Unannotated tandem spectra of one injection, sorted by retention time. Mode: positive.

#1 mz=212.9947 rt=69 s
(88.0250 6%)
(89.9759 7%)
(97.9938 37%)
(107.0001 21%)
(116.0026 29%)
(135.0470 5%)
(135.9636 5%)
(137.0008 100%)
(137.9965 6%)
(146.0074 57%)
(147.0037 9%)
(153.9616 5%)
(159.0454 5%)
(166.0530 7%)
(166.9672 6%)
(176.0070 23%)
(177.0039 7%)
(180.9869 5%)
(211.0917 6%)

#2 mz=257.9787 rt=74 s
(101.9556 8%)
(104.9125 7%)
(105.0328 10%)
(134.9555 57%)
(135.8894 10%)
(145.9830 11%)
(148.9288 8%)
(152.9385 7%)
(155.0500 7%)
(162.9745 8%)
(178.0484 7%)
(178.0723 7%)
(178.9448 100%)
(179.9433 14%)
(179.9627 8%)
(181.0805 7%)
(183.0408 9%)
(196.9541 18%)
(197.9716 12%)
(212.9574 9%)
(213.8969 7%)
(217.9323 7%)

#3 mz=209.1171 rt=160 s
(95.0922 5%)
(100.9833 4%)
(116.0028 4%)
(126.0229 5%)
(133.0989 4%)
(140.0453 4%)
(147.0815 5%)
(151.0198 5%)
(151.0706 6%)
(152.8449 4%)
(157.0587 4%)
(162.9694 5%)
(166.9647 4%)
(166.9942 4%)
(169.0912 5%)
(176.9877 4%)
(182.0646 4%)
(183.0285 5%)
(191.0991 14%)
(194.0466 4%)
(197.0773 5%)
(209.1137 100%)

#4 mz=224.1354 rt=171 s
(118.9244 25%)
(120.9742 27%)
(125.0620 25%)
(131.0862 27%)
(137.0424 31%)
(141.9311 27%)
(146.9995 27%)
(147.0840 33%)
(150.9466 25%)
(161.1277 28%)
(165.0747 31%)
(167.0675 38%)
(175.8750 27%)
(177.1203 33%)
(181.0003 28%)
(184.9629 26%)
(187.0474 29%)
(195.0767 25%)
(197.1194 25%)
(210.2598 33%)
(222.1094 44%)
(224.1326 100%)

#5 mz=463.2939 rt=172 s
(107.0823 65%)
(121.1011 62%)
(172.1263 62%)
(187.0990 66%)
(211.0589 82%)
(219.0973 80%)
(242.9712 66%)
(249.1020 66%)
(265.1482 82%)
(271.0562 100%)
(283.1104 65%)
(301.1601 63%)
(303.9640 62%)
(313.0697 67%)
(343.1185 62%)
(369.7451 67%)
(382.2749 67%)
(385.1790 63%)
(400.7099 67%)
(434.7519 65%)
(453.7144 73%)
(461.2389 67%)

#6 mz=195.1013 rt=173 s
(97.9979 7%)
(103.0153 5%)
(107.0856 10%)
(113.0278 5%)
(121.0961 5%)
(121.1209 6%)
(123.1178 5%)
(133.0875 5%)
(135.1162 14%)
(138.9383 5%)
(143.9798 14%)
(144.9533 5%)
(152.0734 5%)
(155.1080 9%)
(161.0978 5%)
(174.0507 5%)
(177.0911 8%)
(179.1077 23%)
(181.7829 6%)
(182.0513 6%)
(193.1229 6%)
(195.0980 100%)

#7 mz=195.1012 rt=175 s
(105.0676 5%)
(107.9987 6%)
(116.9694 5%)
(119.0882 5%)
(124.0182 6%)
(133.1025 10%)
(134.9782 8%)
(137.0028 5%)
(139.1143 5%)
(141.0513 6%)
(143.0595 6%)
(143.9726 5%)
(147.1347 5%)
(150.9980 6%)
(151.0762 10%)
(151.1125 5%)
(154.9931 6%)
(156.1025 6%)
(176.8979 5%)
(179.1048 10%)
(193.1190 9%)
(195.0987 100%)

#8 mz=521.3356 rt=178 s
(86.0790 9%)
(122.0799 10%)
(129.8859 10%)
(139.1119 10%)
(153.1010 12%)
(180.9868 11%)
(220.9778 10%)
(257.1324 10%)
(296.1389 11%)
(306.1156 10%)
(337.1689 10%)
(342.2344 10%)
(379.1685 10%)
(484.2045 12%)
(504.2621 10%)
(506.2643 10%)
(507.2713 10%)
(510.2079 11%)
(518.2545 21%)
(519.1746 14%)
(519.2921 14%)
(521.3286 100%)

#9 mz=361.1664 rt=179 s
(107.0823 34%)
(110.1060 46%)
(121.1012 62%)
(131.0877 62%)
(147.0743 34%)
(165.1258 38%)
(169.0565 44%)
(177.0858 35%)
(185.1442 40%)
(196.1064 38%)
(217.0753 64%)
(220.0823 41%)
(251.1043 38%)
(263.0418 37%)
(281.1432 49%)
(282.1335 34%)
(301.1818 38%)
(321.1438 40%)
(343.1822 48%)
(345.1671 63%)
(359.1462 100%)
(359.1945 62%)

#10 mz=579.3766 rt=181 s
(109.1017 7%)
(155.1119 7%)
(165.0977 8%)
(187.1589 8%)
(191.0697 8%)
(191.0972 8%)
(195.1127 8%)
(201.0928 8%)
(207.0887 7%)
(298.1560 7%)
(307.0669 7%)
(319.0966 8%)
(361.6542 8%)
(423.4770 11%)
(445.2548 7%)
(459.1481 7%)
(486.6920 7%)
(504.2596 12%)
(577.2924 9%)
(577.3454 9%)
(577.8677 8%)
(579.3698 100%)

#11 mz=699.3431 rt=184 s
(136.0457 6%)
(145.0490 6%)
(174.0925 6%)
(189.0585 8%)
(190.1162 7%)
(213.1261 10%)
(261.1033 6%)
(274.1940 7%)
(279.1461 7%)
(333.2190 6%)
(359.1543 22%)
(360.1727 8%)
(361.1597 100%)
(362.1646 26%)
(363.1751 18%)
(364.1738 12%)
(372.2057 6%)
(402.1969 9%)
(452.1427 7%)
(504.2627 12%)
(564.1808 8%)
(689.2188 7%)

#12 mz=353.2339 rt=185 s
(107.0885 49%)
(109.1037 51%)
(137.0213 49%)
(140.1136 52%)
(151.1030 51%)
(167.1007 54%)
(169.1056 51%)
(189.1297 50%)
(221.0871 53%)
(225.1030 60%)
(225.9308 52%)
(256.1714 52%)
(257.0737 57%)
(264.1124 51%)
(267.1060 55%)
(267.1678 54%)
(270.1460 57%)
(311.1184 54%)
(316.1477 56%)
(325.1887 55%)
(339.1779 60%)
(351.1304 100%)

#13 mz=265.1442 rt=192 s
(93.0596 57%)
(106.9032 70%)
(138.1020 52%)
(159.1180 57%)
(165.0746 59%)
(177.1069 60%)
(181.0188 60%)
(185.0575 69%)
(187.9901 84%)
(191.0064 57%)
(192.1495 61%)
(204.0743 58%)
(213.0622 52%)
(221.1463 51%)
(223.0890 69%)
(226.0983 65%)
(227.1469 54%)
(247.1244 52%)
(247.9630 52%)
(259.0942 53%)
(263.1220 100%)
(263.2463 55%)

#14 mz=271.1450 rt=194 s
(105.0676 9%)
(113.0659 11%)
(145.1187 9%)
(155.0897 10%)
(181.0806 9%)
(182.0970 13%)
(191.0597 9%)
(196.0764 10%)
(198.1294 14%)
(199.0830 12%)
(211.0975 16%)
(213.0991 10%)
(223.1942 11%)
(226.1212 17%)
(227.1206 16%)
(228.1226 11%)
(243.1470 13%)
(251.2078 9%)
(255.1116 32%)
(256.1211 19%)
(256.9973 9%)
(271.1425 100%)

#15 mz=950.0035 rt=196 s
(128.0401 74%)
(129.0616 22%)
(215.9655 24%)
(245.0448 22%)
(295.9677 29%)
(296.9718 24%)
(319.0100 23%)
(329.0860 100%)
(331.0867 34%)
(338.0008 56%)
(339.0122 81%)
(427.9199 25%)
(451.9267 25%)
(559.7139 24%)
(565.8921 23%)
(571.2610 31%)
(620.9192 35%)
(621.9100 56%)
(622.9068 62%)
(641.9051 36%)
(946.0161 24%)
(947.9863 81%)

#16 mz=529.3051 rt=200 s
(107.0864 9%)
(135.0797 10%)
(150.0944 9%)
(173.1329 9%)
(209.0494 14%)
(219.1755 9%)
(221.2204 10%)
(223.1426 10%)
(229.1543 11%)
(230.0204 10%)
(234.0066 12%)
(242.1375 9%)
(255.1660 9%)
(259.0975 9%)
(273.0552 9%)
(275.1970 9%)
(312.1725 12%)
(429.9847 10%)
(448.1908 9%)
(465.2105 13%)
(527.2781 37%)
(529.2972 100%)

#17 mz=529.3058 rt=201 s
(123.1177 41%)
(174.0296 22%)
(191.0779 22%)
(212.0003 22%)
(223.1158 20%)
(227.1458 21%)
(229.1519 31%)
(235.1709 21%)
(308.0334 21%)
(309.1972 26%)
(323.3216 20%)
(350.2380 37%)
(367.2441 56%)
(399.1655 21%)
(430.1496 20%)
(487.1747 20%)
(488.7354 24%)
(502.3668 21%)
(511.2987 36%)
(515.2186 29%)
(526.2624 28%)
(527.2837 100%)

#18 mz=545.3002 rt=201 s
(185.0377 39%)
(206.1589 27%)
(225.0880 29%)
(239.0689 25%)
(245.1942 34%)
(256.1650 26%)
(295.2010 26%)
(308.0858 25%)
(331.1004 48%)
(332.1029 27%)
(366.1984 28%)
(373.1409 39%)
(374.1593 30%)
(385.1986 25%)
(397.0728 29%)
(415.1609 41%)
(429.2255 26%)
(443.1893 100%)
(444.1955 30%)
(470.2029 25%)
(527.2859 35%)
(543.2726 71%)

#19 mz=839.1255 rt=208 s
(100.0743 43%)
(107.0493 21%)
(149.0721 32%)
(189.0376 33%)
(198.0060 25%)
(212.0105 34%)
(273.0379 100%)
(274.0393 38%)
(275.0311 29%)
(316.0766 70%)
(372.0923 22%)
(420.9937 83%)
(421.9952 25%)
(422.9889 62%)
(424.9917 30%)
(450.9987 34%)
(452.9829 31%)
(468.0108 51%)
(469.0216 23%)
(565.0900 23%)
(567.0824 32%)
(837.1212 48%)

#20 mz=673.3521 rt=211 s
(135.0484 21%)
(145.1090 24%)
(162.0510 23%)
(174.0296 25%)
(187.1453 20%)
(214.8438 24%)
(243.1108 22%)
(257.0897 20%)
(262.9365 21%)
(265.1451 23%)
(300.1662 21%)
(342.1091 20%)
(345.1489 22%)
(347.0890 20%)
(439.2032 21%)
(442.0313 20%)
(466.9376 35%)
(482.2371 22%)
(509.6550 20%)
(511.2892 100%)
(512.2946 26%)
(671.8329 22%)

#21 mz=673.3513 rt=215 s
(156.0316 5%)
(248.1230 5%)
(255.1342 5%)
(259.0733 8%)
(264.1386 5%)
(291.0410 5%)
(341.1455 5%)
(341.1970 6%)
(346.1814 5%)
(347.0918 7%)
(421.1280 6%)
(428.0598 8%)
(465.2021 5%)
(510.9995 5%)
(511.2854 100%)
(512.2939 26%)
(513.2925 9%)
(524.0971 5%)
(530.2585 5%)
(670.3322 10%)
(670.3896 5%)
(670.8279 7%)

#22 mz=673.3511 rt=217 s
(109.0643 5%)
(204.0697 5%)
(236.2147 6%)
(243.1046 5%)
(264.1258 5%)
(291.1598 5%)
(293.1360 5%)
(345.1582 9%)
(345.6630 10%)
(349.1052 5%)
(421.1302 5%)
(426.0783 5%)
(435.0423 5%)
(511.2865 100%)
(512.2892 38%)
(512.3602 5%)
(513.2889 11%)
(514.2750 6%)
(596.0197 5%)
(670.3321 8%)
(670.8411 8%)
(671.3274 6%)

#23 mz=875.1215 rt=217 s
(144.0394 8%)
(175.1129 8%)
(202.0478 7%)
(234.0614 9%)
(241.0423 8%)
(273.0782 8%)
(290.0721 11%)
(350.9892 7%)
(352.0753 72%)
(353.0719 31%)
(354.0729 18%)
(370.0676 8%)
(391.0444 8%)
(497.3036 8%)
(544.0235 58%)
(545.0310 14%)
(546.0199 100%)
(547.0217 20%)
(548.0170 28%)
(561.2353 8%)
(562.9810 8%)
(873.1133 40%)

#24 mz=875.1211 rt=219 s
(162.0255 10%)
(166.0654 10%)
(171.0988 10%)
(178.0243 11%)
(209.1527 11%)
(212.0327 12%)
(215.1383 10%)
(287.0616 15%)
(318.0979 12%)
(324.0574 11%)
(352.0742 100%)
(353.0779 21%)
(409.2236 9%)
(489.9985 18%)
(544.0251 41%)
(545.0299 20%)
(546.0220 43%)
(547.0225 26%)
(591.2479 11%)
(851.0392 9%)
(871.3688 10%)
(873.1149 33%)

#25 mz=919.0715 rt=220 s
(151.0269 13%)
(241.0388 15%)
(279.1657 11%)
(292.9993 12%)
(308.0750 15%)
(309.0314 11%)
(352.0735 100%)
(352.1492 13%)
(353.0746 27%)
(354.0749 15%)
(392.0467 14%)
(393.1008 12%)
(433.9351 13%)
(513.9510 14%)
(559.9793 12%)
(587.9741 55%)
(588.9764 16%)
(589.9695 88%)
(590.9769 27%)
(591.9700 35%)
(790.0059 27%)
(917.0709 42%)

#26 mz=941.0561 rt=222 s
(128.0392 9%)
(187.0280 12%)
(231.9990 14%)
(233.0089 9%)
(234.0197 14%)
(246.0177 14%)
(286.1653 9%)
(318.0309 11%)
(324.0498 11%)
(340.0689 62%)
(341.0702 25%)
(357.0278 10%)
(374.0563 100%)
(375.0610 21%)
(376.0515 14%)
(498.7552 9%)
(606.9404 11%)
(607.9487 13%)
(921.0407 9%)
(937.0320 14%)
(938.0152 14%)
(939.0339 29%)

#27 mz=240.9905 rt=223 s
(77.9917 6%)
(82.0449 6%)
(100.8652 5%)
(118.9816 6%)
(124.9928 5%)
(134.9766 12%)
(137.0026 8%)
(144.0607 6%)
(146.0069 6%)
(147.9475 8%)
(162.9285 5%)
(162.9729 100%)
(163.0556 6%)
(163.9759 6%)
(165.9552 7%)
(167.1418 6%)
(172.0686 6%)
(180.9804 22%)
(182.9759 6%)
(196.1117 6%)
(203.9985 6%)
(215.0215 6%)

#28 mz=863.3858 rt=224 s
(365.1913 5%)
(375.0603 9%)
(383.1789 5%)
(421.2312 4%)
(439.2458 11%)
(440.2513 5%)
(445.1175 8%)
(447.1128 6%)
(529.1816 6%)
(531.1619 4%)
(781.4492 5%)
(861.3735 100%)

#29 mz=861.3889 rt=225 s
(253.1369 3%)
(287.0450 3%)
(369.1291 3%)
(373.0586 4%)
(383.1820 6%)
(439.2546 10%)
(440.2471 10%)
(445.1141 5%)
(447.1149 6%)
(529.1823 4%)
(530.1774 3%)
(531.1730 4%)
(536.5763 3%)
(686.3844 3%)
(707.3143 3%)
(709.2985 3%)
(727.3124 3%)
(781.4415 3%)
(782.4518 3%)
(848.4410 3%)
(853.2261 3%)
(861.3760 100%)

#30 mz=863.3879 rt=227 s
(439.2451 9%)
(440.2501 8%)
(445.1168 7%)
(447.1159 5%)
(529.1696 6%)
(685.3807 5%)
(861.3736 100%)

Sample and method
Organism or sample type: Cyanobacteria
Instrument: maXis
Preparation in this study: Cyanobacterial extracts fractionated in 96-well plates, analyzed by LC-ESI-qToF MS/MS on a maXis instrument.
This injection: method: LC-ESI-qToF MS/MS, maXis
Data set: Cyanobacteria
